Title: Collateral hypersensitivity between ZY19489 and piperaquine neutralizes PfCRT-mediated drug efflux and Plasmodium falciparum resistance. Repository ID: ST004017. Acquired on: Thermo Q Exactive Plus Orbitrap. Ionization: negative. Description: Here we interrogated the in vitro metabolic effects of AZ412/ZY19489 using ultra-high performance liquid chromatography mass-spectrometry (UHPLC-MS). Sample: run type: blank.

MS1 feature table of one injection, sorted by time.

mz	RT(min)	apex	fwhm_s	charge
464.851	20.17	1.1e5	3	-
320.902	20.17	8.8e4	3	-
410.303	20.17	8.5e4	5	-
266.213	20.18	4.2e5	17	1
425.339	20.18	3.3e5	10	1
635.549	20.18	3.0e5	5	1
406.261	20.18	2.5e5	36	-
548.444	20.18	1.6e5	4	-
334.180	20.18	1.4e5	10	-
440.258	20.18	1.2e5	14	-
255.197	20.18	1.1e5	13	-
493.402	20.18	8.3e4	5	-
466.282	20.18	8.0e4	25	-
415.355	20.18	7.8e4	7	-
400.250	20.18	7.5e4	3	-
260.046	20.18	7.1e4	10	-
402.266	20.19	2.4e5	11	-
390.248	20.19	2.2e5	6	-
441.370	20.19	2.1e5	7	-
389.252	20.19	9.9e4	4	-
387.251	20.19	7.1e4	3	-
354.266	20.20	4.8e5	7	1
364.261	20.20	1.7e5	7	-
476.357	20.21	3.0e5	6	-
515.332	20.21	2.8e5	5	-
254.249	20.21	2.0e5	6	-
514.336	20.21	1.6e5	5	-
311.198	20.21	1.1e5	5	-
448.307	20.21	7.9e4	4	-
374.255	20.21	7.5e4	4	-
416.302	20.21	6.8e4	3	-
265.181	20.22	5.1e5	5	1
497.397	20.22	1.6e5	10	-
265.030	20.22	6.9e4	19	-
337.287	20.23	4.0e5	6	1
567.439	20.23	2.3e5	5	-
264.164	20.23	2.3e5	4	-
433.346	20.23	2.3e5	14	-
455.313	20.23	2.0e5	46	-
417.276	20.23	1.7e5	47	-
491.313	20.23	1.3e5	51	-
546.428	20.23	8.9e4	3	-
473.303	20.23	8.5e4	58	-
656.561	20.23	8.4e4	3	-
480.316	20.23	7.9e4	13	-
489.298	20.23	7.7e4	39	-
414.261	20.23	7.3e4	2	-
413.375	20.23	7.1e4	5	-
521.324	20.23	6.7e4	21	-
358.280	20.23	5.8e4	5	-
439.355	20.24	4.5e5	6	1
451.318	20.24	3.7e5	16	1
345.240	20.24	1.9e5	8	-
320.308	20.24	1.8e5	5	-
373.263	20.24	1.4e5	5	-
447.287	20.24	1.4e5	57	-
425.259	20.24	1.4e5	6	-
477.298	20.24	1.3e5	62	-
692.523	20.24	1.3e5	3	-
257.176	20.24	1.2e5	6	-
391.297	20.24	1.2e5	7	-
313.079	20.24	8.7e4	2	-
475.225	20.24	8.6e4	3	-
440.302	20.24	8.5e4	5	-
371.264	20.24	8.0e4	15	-
410.275	20.24	7.9e4	24	-
395.328	20.24	7.7e4	16	-
436.319	20.24	7.6e4	6	-
442.318	20.24	7.6e4	3	-
350.253	20.24	7.2e4	6	-
305.049	20.24	7.2e4	21	-
452.303	20.24	6.8e4	5	-
367.225	20.24	5.8e4	5	-
328.250	20.25	4.3e5	10	1
296.223	20.25	3.8e5	14	1
509.360	20.25	3.4e5	6	1
376.250	20.25	3.0e5	12	-
565.423	20.25	2.9e5	4	1
315.229	20.25	2.1e5	6	-
513.391	20.25	1.6e5	5	-
562.423	20.25	1.5e5	5	-
362.230	20.25	1.3e5	4	-
495.308	20.25	1.2e5	41	-
371.248	20.25	1.1e5	6	-
387.323	20.25	1.0e5	15	-
375.251	20.25	9.0e4	5	-
380.329	20.25	9.0e4	5	-
400.271	20.25	8.7e4	55	-
385.234	20.25	8.4e4	4	-
523.376	20.25	7.4e4	11	-
369.313	20.25	6.8e4	5	-
333.232	20.25	6.6e4	5	-
350.921	20.25	6.3e4	4	-
465.370	20.26	4.7e5	5	1
365.318	20.26	2.1e5	5	-
403.238	20.26	1.2e5	12	-
527.407	20.26	1.1e5	2	-
345.203	20.26	1.0e5	2	-
276.054	20.26	9.4e4	24	-
837.743	20.26	8.0e4	3	-
386.235	20.26	7.1e4	12	-
331.233	20.26	7.0e4	7	-
387.266	20.26	6.8e4	47	-
372.287	20.27	4.4e5	5	1
405.277	20.27	3.6e5	28	1
295.239	20.27	2.5e5	5	-
467.313	20.27	2.5e5	15	-
351.302	20.27	1.7e5	5	-
415.282	20.27	1.6e5	20	-
327.218	20.27	1.1e5	5	-
366.277	20.27	9.8e4	6	-
430.281	20.27	8.7e4	14	-
426.250	20.27	7.1e4	4	-
517.329	20.27	7.0e4	70	-
401.266	20.27	6.5e4	6	-
454.282	20.27	6.4e4	5	-
644.961	20.28	4.3e5	5	-
320.200	20.28	4.0e5	9	1
288.218	20.28	3.5e5	6	-
335.235	20.28	2.6e5	6	-
258.198	20.28	2.5e5	5	-
431.292	20.28	1.8e5	11	-
411.360	20.28	1.5e5	20	-
349.222	20.28	1.2e5	11	-
350.217	20.28	1.2e5	3	-
454.354	20.28	1.2e5	6	-
342.265	20.28	9.9e4	5	-
459.288	20.28	9.4e4	60	-
388.227	20.28	8.8e4	13	-
327.266	20.28	8.1e4	9	-
443.269	20.28	7.6e4	7	-
441.261	20.28	7.4e4	5	-
356.264	20.28	6.9e4	6	-
268.156	20.28	6.4e4	3	-
454.337	20.28	5.9e4	3	-
350.307	20.29	1.2e5	4	-
308.200	20.29	8.2e4	3	-
432.277	20.30	1.9e5	8	-
616.545	20.30	1.2e5	9	-
274.145	20.30	8.2e4	3	-
393.248	20.30	7.9e4	6	-
456.370	20.30	6.0e4	2	-
365.281	20.30	4.3e5	13	1
479.386	20.30	4.1e5	8	1
401.258	20.30	2.9e5	6	-
436.271	20.30	1.7e5	63	-
301.250	20.30	9.9e4	4	-
403.255	20.30	8.8e4	5	-
338.198	20.30	8.0e4	20	-
273.227	20.30	7.9e4	4	-
455.277	20.30	7.2e4	6	-
398.219	20.30	6.9e4	2	-
481.293	20.30	6.1e4	5	-
492.407	20.31	2.2e5	13	-
387.287	20.31	1.5e5	79	-
398.234	20.31	1.5e5	4	-
358.239	20.31	1.3e5	8	-
408.324	20.31	1.1e5	9	-
426.323	20.31	9.8e4	15	-
377.282	20.31	8.7e4	47	-
408.295	20.31	8.3e4	10	-
428.277	20.31	8.2e4	6	-
373.235	20.31	8.1e4	7	-
464.302	20.32	4.7e5	6	1
263.166	20.32	2.3e5	6	-
571.166	20.32	2.0e5	5	1
368.200	20.32	1.3e5	5	-
413.198	20.32	1.0e5	4	-
397.237	20.32	9.1e4	3	-
268.229	20.32	8.1e4	9	-
265.192	20.32	7.3e4	5	-
281.224	20.33	3.1e5	7	1
338.271	20.33	2.7e5	11	1
291.161	20.33	2.4e5	7	-
383.264	20.33	8.9e4	18	-
373.250	20.33	8.4e4	11	-
352.264	20.33	7.1e4	3	-
429.253	20.33	5.7e4	3	-
294.208	20.34	3.2e5	6	-
361.250	20.34	1.8e5	17	-
265.201	20.34	9.3e4	13	-
294.244	20.35	2.3e5	5	-
370.345	20.35	1.5e5	6	-
254.249	20.35	7.7e4	3	-
400.250	20.35	5.9e4	7	-
453.298	20.36	3.8e5	11	1
329.282	20.36	1.8e5	14	-
285.208	20.36	1.7e5	6	-
448.308	20.36	1.2e5	4	-
313.239	20.36	1.1e5	10	-
367.213	20.36	1.1e5	4	-
275.166	20.36	9.8e4	3	-
386.292	20.36	9.4e4	7	-
441.407	20.36	8.1e4	11	-
496.413	20.36	7.4e4	5	-
373.335	20.36	6.9e4	3	-
323.271	20.36	6.9e4	5	-
474.263	20.36	6.2e4	3	-
380.329	20.36	5.9e4	3	-
355.297	20.37	5.0e5	11	-
424.344	20.37	2.9e5	8	1
469.365	20.37	2.7e5	15	1
429.370	20.37	2.5e5	12	-
484.376	20.37	2.5e5	6	1
434.292	20.37	1.6e5	7	-
378.266	20.37	1.6e5	11	-
445.321	20.37	1.4e5	9	-
332.201	20.37	1.3e5	5	-
377.258	20.37	1.0e5	9	-
508.412	20.37	9.9e4	3	-
307.203	20.37	9.5e4	5	-
480.345	20.37	7.3e4	58	-
381.248	20.37	7.3e4	3	-
415.261	20.37	7.2e4	31	-
362.198	20.37	6.2e4	3	-
420.324	20.37	5.8e4	3	-
334.287	20.38	1.7e5	5	-
401.281	20.38	1.2e5	32	-
286.239	20.38	9.8e4	15	-
447.295	20.38	8.8e4	7	-
482.313	20.38	6.8e4	3	-
447.336	20.38	6.6e4	5	-
360.276	20.38	6.5e4	5	-
460.333	20.38	6.3e4	2	-
429.298	20.39	4.4e5	18	1
482.332	20.39	5.9e4	9	-
320.187	20.39	5.6e4	6	-
370.264	20.40	3.5e5	5	1
277.229	20.40	2.1e5	5	-
356.300	20.40	1.2e5	11	-
341.282	20.40	1.1e5	12	-
380.293	20.40	1.0e5	6	-
389.240	20.40	1.0e5	9	-
497.324	20.40	9.0e4	69	-
337.323	20.40	8.1e4	9	-
470.397	20.40	6.4e4	4	-
521.360	20.40	5.9e4	6	-
412.271	20.41	4.0e5	7	1
413.104	20.41	4.0e5	5	1
387.243	20.41	3.6e5	10	-
446.292	20.41	3.4e5	7	-
385.344	20.41	2.7e5	7	1
434.255	20.41	2.3e5	6	-
405.254	20.41	1.8e5	7	-
556.470	20.41	1.7e5	7	1
386.271	20.41	1.4e5	7	-
459.203	20.41	1.2e5	7	-
487.318	20.41	1.1e5	48	-
507.345	20.41	1.0e5	88	-
462.287	20.41	9.2e4	42	-
330.265	20.41	8.4e4	6	-
343.297	20.41	8.4e4	8	-
448.272	20.41	7.5e4	7	-
443.292	20.41	6.6e4	6	-
257.213	20.42	1.2e5	7	-
745.504	20.42	1.1e5	51	-
268.156	20.42	1.1e5	9	-
509.324	20.42	1.0e5	32	-
484.449	20.42	1.0e5	5	-
414.242	20.42	8.7e4	7	-
503.313	20.42	8.1e4	62	-
415.355	20.42	7.8e4	9	-
313.222	20.42	7.6e4	3	-
353.318	20.42	5.9e4	8	-
485.303	20.42	5.9e4	5	-
407.365	20.42	5.5e4	9	-
390.266	20.43	4.2e5	13	1
537.428	20.43	3.2e5	4	1
375.236	20.43	3.0e5	5	-
302.190	20.43	1.8e5	5	-
347.211	20.43	1.4e5	4	-
550.485	20.43	1.1e5	4	-
519.345	20.43	8.4e4	88	-
493.402	20.43	7.9e4	35	-
453.261	20.43	7.3e4	6	-
390.249	20.43	6.7e4	3	-
276.161	20.43	6.5e4	7	-
467.277	20.43	6.3e4	4	-
424.271	20.44	4.3e5	9	1
309.255	20.44	3.0e5	5	-
426.243	20.44	1.6e5	6	-
481.365	20.44	1.4e5	7	-
345.232	20.44	1.3e5	5	-
492.334	20.44	1.1e5	6	-
486.392	20.44	9.0e4	15	-
388.282	20.44	8.8e4	3	-
312.266	20.44	7.8e4	3	-
359.271	20.44	7.4e4	4	-
441.262	20.44	6.2e4	6	-
255.197	20.44	5.7e4	3	-
466.293	20.45	2.1e5	6	-
505.329	20.45	1.3e5	54	-
398.311	20.45	9.7e4	7	-
624.497	20.45	8.5e4	3	-
442.338	20.45	6.9e4	10	-
476.303	20.45	6.6e4	10	-
431.313	20.45	6.4e4	4	-
439.274	20.46	4.9e5	5	1
416.277	20.46	3.7e5	6	-
403.297	20.46	3.0e5	6	1
391.256	20.46	3.0e5	6	1
443.313	20.46	1.2e5	59	-
401.266	20.46	1.2e5	6	-
308.200	20.46	1.1e5	5	-
372.295	20.46	8.9e4	13	-
399.360	20.46	8.3e4	8	-
486.319	20.46	6.4e4	3	-
451.290	20.46	5.9e4	5	-
461.303	20.47	3.9e5	7	1
529.348	20.47	1.3e5	6	-
444.309	20.47	8.6e4	15	-
459.300	20.47	7.5e4	5	-
382.280	20.47	7.4e4	7	-
267.197	20.47	7.1e4	3	-
356.281	20.47	6.4e4	3	-
528.352	20.47	6.0e4	3	-
383.329	20.48	1.4e5	6	-
346.224	20.48	9.3e4	5	-
474.263	20.48	8.1e4	7	-
391.297	20.48	6.2e4	7	-
437.339	20.49	2.8e5	9	1
360.219	20.49	1.6e5	56	-
630.561	20.49	1.1e5	7	-
416.265	20.49	1.1e5	15	-
452.358	20.49	6.3e4	3	-
284.268	20.50	3.3e5	20	-
398.256	20.50	2.7e5	11	-
305.176	20.50	1.8e5	5	-
277.181	20.50	1.4e5	7	-
407.269	20.50	7.3e4	8	-
419.256	20.50	6.7e4	5	-
312.255	20.50	6.0e4	3	-
345.282	20.51	1.5e5	20	-
410.303	20.51	9.5e4	13	-
466.318	20.51	9.1e4	14	-
444.389	20.51	7.0e4	4	-
416.302	20.52	1.7e5	6	-
393.248	20.52	6.2e4	5	-
257.166	20.53	1.2e5	5	-
619.437	20.53	8.0e4	2	-
291.180	20.53	6.5e4	3	-
544.470	20.53	6.1e4	7	-
472.340	20.53	5.7e4	3	-
416.245	20.53	5.6e4	6	-
486.428	20.53	5.6e4	3	-
307.159	20.53	4.4e5	5	1
262.182	20.53	4.4e5	5	1
466.366	20.53	3.0e5	6	1
333.232	20.53	1.3e5	5	-
297.255	20.53	1.3e5	6	-
525.428	20.53	1.0e5	10	-
408.259	20.54	1.6e5	5	-
375.243	20.55	2.6e5	5	-
350.254	20.55	6.4e4	3	-
465.334	20.56	4.8e5	10	1
420.277	20.56	4.1e5	23	-
422.292	20.56	3.1e5	23	1
339.266	20.56	2.8e5	7	1
298.239	20.56	2.3e5	8	-
417.298	20.56	1.2e5	11	-
441.290	20.56	1.2e5	5	-
457.329	20.56	1.2e5	20	-
364.261	20.56	1.1e5	5	-
436.319	20.56	9.4e4	14	-
386.276	20.56	8.2e4	3	-
381.313	20.56	7.7e4	8	-
377.240	20.56	7.7e4	4	-
407.263	20.56	7.4e4	7	-
360.255	20.56	7.2e4	7	-
468.309	20.56	6.8e4	6	-
460.291	20.56	6.4e4	3	-
321.227	20.56	6.3e4	13	-
375.279	20.56	6.0e4	7	-
336.255	20.57	4.0e5	13	1
422.340	20.57	3.4e5	5	1
482.313	20.57	1.3e5	6	-
315.255	20.57	1.2e5	5	-
414.334	20.57	1.1e5	5	-
508.413	20.57	9.7e4	5	-
458.269	20.57	7.4e4	8	-
473.339	20.57	7.1e4	91	-
510.428	20.57	7.1e4	4	-
420.324	20.57	6.4e4	5	-
406.317	20.57	6.4e4	5	-
307.042	20.57	6.3e4	13	-
265.192	20.57	6.2e4	2	-
454.330	20.57	6.2e4	8	-
482.397	20.57	6.2e4	5	-
271.192	20.57	6.2e4	3	-
265.200	20.57	6.1e4	8	-
277.050	20.57	6.0e4	14	-
372.232	20.57	6.0e4	7	-
441.253	20.57	5.9e4	6	-
335.212	20.58	1.9e5	10	-
517.440	20.58	7.7e4	10	-
337.209	20.58	6.0e4	3	-
300.238	20.59	6.2e4	9	-
469.402	20.60	3.8e5	10	1
405.313	20.60	2.3e5	10	-
494.397	20.60	1.7e5	10	-
